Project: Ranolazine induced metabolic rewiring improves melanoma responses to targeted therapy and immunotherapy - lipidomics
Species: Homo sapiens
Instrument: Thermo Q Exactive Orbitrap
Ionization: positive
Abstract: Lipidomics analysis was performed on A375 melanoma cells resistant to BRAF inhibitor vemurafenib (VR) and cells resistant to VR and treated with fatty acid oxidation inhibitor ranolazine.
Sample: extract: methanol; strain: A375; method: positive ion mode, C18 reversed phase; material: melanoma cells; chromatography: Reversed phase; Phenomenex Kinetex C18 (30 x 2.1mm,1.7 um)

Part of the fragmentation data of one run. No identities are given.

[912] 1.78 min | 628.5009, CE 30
ProductMz,Int.
59.0613,963
72.0901,671
157.0450,775
188.1333,759
199.1046,798
282.9824,1000
448.4910,881
587.2146,966

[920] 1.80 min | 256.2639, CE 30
ProductMz,Int.
92.1004,301
92.1052,218
184.0217,163
195.9689,181
226.2000,162
256.2634,1000

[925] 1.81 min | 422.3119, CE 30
ProductMz,Int.
67.0551,597
72.9547,488
81.0704,576
92.1038,795
95.0862,1000
313.2752,808
409.2672,651

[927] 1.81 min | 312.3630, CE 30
ProductMz,Int.
57.2767,22
59.1427,24
75.1267,25
81.4387,25
109.8899,30
166.5600,30
312.3624,1000

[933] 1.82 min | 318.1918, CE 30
ProductMz,Int.
53.3732,650
73.1027,847
94.5921,962
99.0447,944
132.0176,976
134.2363,854
164.2678,793
251.4359,1000

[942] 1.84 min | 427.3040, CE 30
ProductMz,Int.
58.0411,320
59.0613,706
92.1027,671
152.1887,360
180.1537,360
427.3001,1000

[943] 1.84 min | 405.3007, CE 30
ProductMz,Int.
53.5988,321
55.8669,346
58.2456,319
58.7811,352
59.0613,1000
64.3207,337
69.7313,350
74.5293,336
77.1181,337
80.6636,387
81.7045,377
98.9061,342
129.5649,360
137.9745,367
160.2975,366
238.3642,469

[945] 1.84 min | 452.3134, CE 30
ProductMz,Int.
88.1123,417
89.0603,1000
133.0863,457
152.1759,272
172.0866,313
181.0737,301
280.3002,446
298.3090,311

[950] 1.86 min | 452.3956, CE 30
ProductMz,Int.
58.9892,395
89.0605,1000
92.1044,638
109.0334,412
133.0868,504
156.1397,447
279.0850,482
290.2966,414
346.3321,505
434.0273,494

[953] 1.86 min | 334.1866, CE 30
ProductMz,Int.
68.9717,539
74.0032,537
92.1008,1000
92.1058,869

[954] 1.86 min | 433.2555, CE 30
ProductMz,Int.
59.0613,1000
86.8823,143
92.1023,296
203.2372,173
370.7149,161
395.4135,185

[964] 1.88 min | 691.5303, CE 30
ProductMz,Int.
59.0613,121
85.8733,56
92.1028,144
121.0165,54
691.5296,1000
